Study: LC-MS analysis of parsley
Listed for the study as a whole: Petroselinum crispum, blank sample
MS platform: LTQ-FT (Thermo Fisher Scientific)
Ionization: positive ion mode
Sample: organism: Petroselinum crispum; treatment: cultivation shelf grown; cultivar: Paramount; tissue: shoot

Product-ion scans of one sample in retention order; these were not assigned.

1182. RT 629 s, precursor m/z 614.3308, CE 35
| Ion m/z | Relative intensity |
| :--- | :--- |
| 331.401 | 0.169 |
| 429.656 | 0.398 |
| 500.366 | 0.246 |
| 533.365 | 0.597 |
| 553.002 | 0.127 |
| 568.124 | 0.704 |
| 570.917 | 0.607 |
| 582.248 | 0.483 |
| 591.365 | 1.000 |
| 595.793 | 0.961 |
| 596.700 | 0.340 |
| 597.330 | 0.316 |
| 598.280 | 0.588 |
| 599.638 | 0.829 |
| 605.569 | 0.829 |
| 607.037 | 0.135 |

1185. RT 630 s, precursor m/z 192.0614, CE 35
| Ion m/z | Relative intensity |
| :--- | :--- |
| 81.086 | 0.020 |
| 83.999 | 0.027 |
| 118.899 | 0.040 |
| 135.962 | 0.041 |
| 145.911 | 0.030 |
| 150.033 | 0.498 |
| 150.896 | 1.000 |
| 156.097 | 0.050 |
| 164.092 | 0.079 |
| 168.801 | 0.037 |
| 171.071 | 0.218 |
| 173.965 | 0.092 |
| 174.968 | 0.052 |
| 176.961 | 0.155 |
| 179.947 | 0.030 |
| 182.794 | 0.072 |

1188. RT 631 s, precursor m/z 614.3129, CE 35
| Ion m/z | Relative intensity |
| :--- | :--- |
| 341.219 | 0.235 |
| 399.375 | 0.525 |
| 401.374 | 0.216 |
| 439.478 | 0.069 |
| 447.118 | 0.285 |
| 468.700 | 0.135 |
| 499.531 | 0.178 |
| 518.035 | 0.266 |
| 567.992 | 1.000 |
| 569.825 | 0.149 |
| 577.798 | 0.575 |
| 588.788 | 0.160 |
| 595.356 | 0.062 |
| 596.151 | 0.955 |
| 597.127 | 0.143 |
| 599.021 | 0.585 |
| 605.424 | 0.385 |
| 607.823 | 0.195 |

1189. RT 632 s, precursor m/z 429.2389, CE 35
| Ion m/z | Relative intensity |
| :--- | :--- |
| 270.041 | 0.207 |
| 299.088 | 0.485 |
| 314.729 | 0.439 |
| 317.297 | 0.232 |
| 322.199 | 0.187 |
| 332.806 | 0.243 |
| 341.119 | 0.899 |
| 345.024 | 0.296 |
| 358.849 | 0.333 |
| 383.082 | 1.000 |
| 384.162 | 0.497 |
| 386.053 | 0.248 |
| 386.771 | 0.286 |
| 387.980 | 0.262 |
| 400.704 | 0.256 |
| 406.257 | 0.951 |
| 407.772 | 0.195 |
| 411.198 | 0.530 |

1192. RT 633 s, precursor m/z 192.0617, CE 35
| Ion m/z | Relative intensity |
| :--- | :--- |
| 118.902 | 0.066 |
| 128.003 | 0.037 |
| 145.977 | 0.046 |
| 149.871 | 0.450 |
| 150.895 | 1.000 |
| 163.875 | 0.071 |
| 168.884 | 0.028 |
| 173.157 | 0.033 |
| 174.046 | 0.160 |
| 176.942 | 0.163 |

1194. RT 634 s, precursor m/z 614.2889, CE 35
| Ion m/z | Relative intensity |
| :--- | :--- |
| 238.925 | 0.118 |
| 274.337 | 0.062 |
| 331.275 | 0.059 |
| 405.359 | 0.132 |
| 450.905 | 0.181 |
| 499.604 | 0.291 |
| 513.193 | 0.165 |
| 518.252 | 0.063 |
| 529.994 | 0.119 |
| 549.983 | 0.089 |
| 557.559 | 0.141 |
| 567.974 | 1.000 |
| 569.060 | 0.199 |
| 570.309 | 0.136 |
| 595.802 | 0.172 |
| 597.557 | 0.047 |

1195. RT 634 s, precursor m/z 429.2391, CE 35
| Ion m/z | Relative intensity |
| :--- | :--- |
| 282.858 | 0.208 |
| 292.897 | 0.396 |
| 299.309 | 0.198 |
| 315.154 | 0.491 |
| 357.254 | 0.300 |
| 366.680 | 0.283 |
| 373.393 | 0.281 |
| 382.996 | 0.584 |
| 383.891 | 0.164 |
| 385.102 | 0.192 |
| 387.838 | 1.000 |
| 393.411 | 0.251 |
| 399.096 | 0.727 |
| 400.302 | 0.261 |
| 400.982 | 0.312 |
| 410.866 | 0.351 |
| 411.741 | 0.321 |
| 420.686 | 0.214 |

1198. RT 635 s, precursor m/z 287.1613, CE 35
| Ion m/z | Relative intensity |
| :--- | :--- |
| 124.922 | 0.030 |
| 163.035 | 0.045 |
| 187.083 | 0.026 |
| 197.209 | 0.022 |
| 201.026 | 0.056 |
| 202.972 | 1.000 |
| 225.032 | 0.038 |
| 241.059 | 0.042 |
| 243.257 | 0.063 |
| 245.942 | 0.111 |
| 259.087 | 0.026 |
| 260.207 | 0.025 |
| 263.811 | 0.027 |
| 269.268 | 0.145 |
| 271.175 | 0.028 |

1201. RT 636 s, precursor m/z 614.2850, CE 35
| Ion m/z | Relative intensity |
| :--- | :--- |
| 362.114 | 0.049 |
| 362.904 | 0.030 |
| 383.750 | 0.039 |
| 416.278 | 0.123 |
| 445.836 | 0.021 |
| 478.043 | 0.037 |
| 526.304 | 0.036 |
| 527.563 | 0.138 |
| 528.863 | 0.251 |
| 529.693 | 1.000 |
| 530.667 | 0.163 |
| 567.736 | 0.142 |
| 569.299 | 0.058 |
| 571.099 | 0.108 |
| 577.540 | 0.025 |
| 586.816 | 0.041 |
| 596.958 | 0.057 |
| 597.585 | 0.023 |

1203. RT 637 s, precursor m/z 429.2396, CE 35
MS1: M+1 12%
| Ion m/z | Relative intensity |
| :--- | :--- |
| 206.952 | 0.052 |
| 247.251 | 0.041 |
| 274.754 | 0.105 |
| 276.843 | 0.278 |
| 282.937 | 0.043 |
| 290.702 | 0.208 |
| 292.745 | 0.773 |
| 301.376 | 0.025 |
| 315.137 | 0.052 |
| 317.093 | 0.032 |
| 341.146 | 0.029 |
| 342.894 | 0.183 |
| 344.883 | 1.000 |
| 360.781 | 0.156 |
| 382.954 | 0.167 |
| 392.988 | 0.024 |
| 401.132 | 0.031 |
| 411.167 | 0.148 |

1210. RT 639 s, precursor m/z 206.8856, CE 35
| Ion m/z | Relative intensity |
| :--- | :--- |
| 122.847 | 1.000 |

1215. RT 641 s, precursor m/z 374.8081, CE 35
| Ion m/z | Relative intensity |
| :--- | :--- |
| 223.082 | 0.049 |
| 290.735 | 1.000 |
